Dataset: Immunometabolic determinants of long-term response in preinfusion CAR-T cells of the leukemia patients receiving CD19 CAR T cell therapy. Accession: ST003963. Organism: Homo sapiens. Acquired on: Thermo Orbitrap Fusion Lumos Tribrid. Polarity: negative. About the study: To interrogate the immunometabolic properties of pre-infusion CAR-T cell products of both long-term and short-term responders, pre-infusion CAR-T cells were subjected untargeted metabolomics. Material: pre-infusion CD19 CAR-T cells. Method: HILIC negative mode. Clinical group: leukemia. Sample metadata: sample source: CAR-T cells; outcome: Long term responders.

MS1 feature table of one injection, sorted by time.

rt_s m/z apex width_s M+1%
69 460.764 5.0e4 5 -
69 138.940 4.7e4 7 -
69 156.030 4.3e4 18 -
69 82.041 4.3e4 11 -
69 213.963 4.1e4 9 -
69 135.031 3.6e4 6 -
69 277.956 3.4e4 6 -
69 295.085 3.3e4 11 -
69 432.760 3.3e4 10 -
69 202.017 3.3e4 4 -
69 205.205 3.0e4 3 -
69 289.087 1.1e5 4 -
69 236.953 5.4e4 7 -
69 97.041 5.4e4 74 -
69 224.093 3.8e4 13 -
69 473.771 3.6e4 9 -
69 221.130 3.1e4 9 -
69 156.067 3.1e4 17 -
70 582.378 8.6e4 4 -
70 197.093 8.5e4 11 -
70 288.975 4.1e4 11 -
70 509.288 3.9e4 7 -
70 157.026 3.9e4 17 -
70 215.103 3.1e4 9 -
70 127.004 3.1e4 9 -
70 206.155 3.0e4 4 -
70 347.161 2.9e4 2 -
70 142.051 4.4e4 16 -
70 243.006 3.4e4 14 -
71 100.937 7.1e4 6 -
71 144.067 6.1e4 10 -
71 108.996 6.1e4 9 -
71 464.315 5.8e4 3 -
71 425.124 5.6e4 11 -
71 268.130 3.8e4 8 -
71 130.929 3.7e4 10 -
71 169.017 1.7e5 9 -
71 76.970 9.1e4 13 -
71 136.991 7.7e4 97 -
71 432.258 6.8e4 8 -
71 100.936 5.9e4 10 -
71 186.974 5.0e4 8 -
71 174.955 4.7e4 10 -
71 88.015 4.3e4 10 -
71 85.007 4.1e4 6 -
71 187.061 4.0e4 13 -
71 198.991 3.3e4 6 -
72 196.995 3.4e5 23 -
72 203.001 9.3e4 9 -
72 221.031 8.6e4 15 -
72 248.080 7.6e4 4 -
72 156.001 6.9e4 183 -
72 257.947 6.4e4 7 -
72 323.961 5.6e4 9 -
72 197.061 4.8e4 3 -
72 173.958 4.5e4 29 -
72 398.124 3.9e4 11 -
72 270.977 3.7e4 5 -
72 197.994 3.7e4 7 -
72 433.258 3.6e4 9 -
72 144.030 3.6e4 17 -
72 258.958 3.6e4 11 -
72 231.088 3.4e4 11 -
72 292.891 1.1e5 22 -
72 138.941 7.4e4 20 -
72 234.922 7.0e4 22 -
72 246.940 4.9e4 7 -
72 293.003 4.1e4 19 -
72 208.935 3.5e4 11 -
73 154.947 1.3e5 18 -
73 233.924 1.1e5 19 -
73 116.932 7.4e4 5 -
73 310.902 6.6e4 22 -
73 135.950 5.9e4 4 -
73 280.997 5.3e4 13 -
73 156.998 4.3e4 18 -
73 137.027 3.5e4 15 -
73 334.938 3.3e4 20 -
74 82.954 2.5e5 10 -
74 257.960 5.4e4 13 -
74 316.982 4.7e4 12 -
74 80.974 3.9e4 17 -
75 134.895 3.3e5 6 -
75 292.946 9.1e4 20 -
75 84.951 8.4e4 10 -
75 83.050 4.1e4 20 -
75 113.994 1.1e5 5 -
76 118.927 1.4e5 10 -
77 87.009 3.4e5 5 -
77 116.934 2.7e5 6 -
77 99.020 1.8e5 17 -
77 158.912 1.5e5 137 -
77 160.911 1.4e5 132 -
77 112.989 1.8e5 6 -
77 158.946 5.0e4 4 -
77 202.049 3.1e4 3 -
78 114.934 2.7e5 110 -
78 124.991 4.8e4 13 -
78 135.971 4.7e4 25 -
78 272.883 4.3e4 3 -
79 116.934 2.4e5 2 -
80 199.008 1.7e5 15 10
80 135.950 5.8e4 5 -
80 249.977 4.9e4 55 -
80 88.015 3.1e4 6 -
81 85.007 3.6e4 5 -
82 115.040 2.7e5 3 -
82 113.994 1.1e5 6 -
82 207.012 8.4e4 14 -
82 161.010 7.3e4 146 -
82 158.946 5.0e4 5 -
82 178.292 3.2e4 4 -
83 110.976 3.3e5 15 -
83 87.009 3.2e5 4 10
83 116.935 2.2e5 4 -
83 213.055 2.2e5 4 17
83 116.010 7.0e4 21 -
83 125.929 5.4e4 122 -
83 72.993 3.3e5 29 -
83 202.061 1.6e5 5 -
84 113.989 2.1e5 165 -
84 202.055 1.5e5 3 -
84 201.682 8.1e4 4 59
84 153.982 5.9e4 13 -
85 112.982 6.2e4 8 -
85 131.035 4.6e4 4 -
86 75.009 3.4e5 6 -
86 171.012 2.7e5 18 10
86 356.171 6.3e4 5 -
86 202.476 5.7e4 2 -
87 83.025 3.2e5 12 -
87 94.981 2.7e5 25 -
87 236.105 2.6e5 5 9
87 100.004 2.1e5 23 -
87 221.155 1.8e5 5 -
87 113.994 1.6e5 13 -
87 220.147 5.6e4 3 -
87 115.040 3.3e5 5 -
87 93.009 2.7e5 5 6
87 118.927 1.5e5 105 -
87 205.207 3.3e4 3 -
88 112.999 2.6e5 4 -
88 88.015 4.0e4 4 -
90 118.005 6.8e4 143 -
90 243.179 3.5e4 9 -
90 132.900 3.1e4 19 -
90 288.002 7.3e4 6 -
90 210.999 6.4e4 167 -
90 158.945 6.2e4 6 -
90 135.950 4.0e4 7 -
90 135.948 3.6e4 6 -
91 124.984 1.1e5 21 -
91 143.991 8.7e4 122 -
91 372.972 4.1e4 67 -
91 214.880 3.6e4 11 -
92 123.902 2.2e5 5 -
92 162.914 5.0e4 25 -
92 112.989 1.6e5 10 -
93 115.004 2.1e5 107 -
93 116.010 6.9e4 20 -
93 158.945 5.5e4 13 -
94 201.907 5.4e4 27 -
94 195.906 4.3e4 14 -
95 123.902 2.6e5 5 -
95 85.007 4.4e4 10 -
96 115.040 3.2e5 7 -
96 202.058 1.7e5 5 -
96 131.035 5.6e4 14 -
96 216.854 5.2e4 34 -
97 116.934 3.2e5 12 -
97 202.061 2.3e5 4 -
97 201.684 9.8e4 10 -
97 297.134 6.0e4 20 -
97 135.895 5.2e4 43 -
97 178.292 5.1e4 3 -
97 202.116 3.9e4 18 -
97 179.054 3.5e4 30 -
97 112.999 3.0e5 7 -
97 156.945 2.5e5 124 -
97 111.020 2.0e5 25 -
97 114.949 1.1e5 108 -
97 173.118 5.5e4 28 -
98 114.020 1.5e5 19 -
99 93.009 3.2e5 16 -
100 134.895 3.3e5 23 -
100 121.029 3.1e5 8 -
100 101.024 2.2e5 28 -
100 225.113 3.2e4 29 -
100 123.902 2.7e5 6 -
100 160.943 6.2e4 88 -
100 243.124 4.3e4 11 -
101 112.989 1.7e5 6 -
101 158.946 6.4e4 12 -
101 135.950 4.9e4 5 -
102 194.906 3.1e5 17 -
102 202.090 3.1e5 4 -
102 132.868 5.1e4 34 -
102 135.948 3.9e4 5 -
103 112.983 6.2e4 17 -
103 131.035 5.3e4 3 -
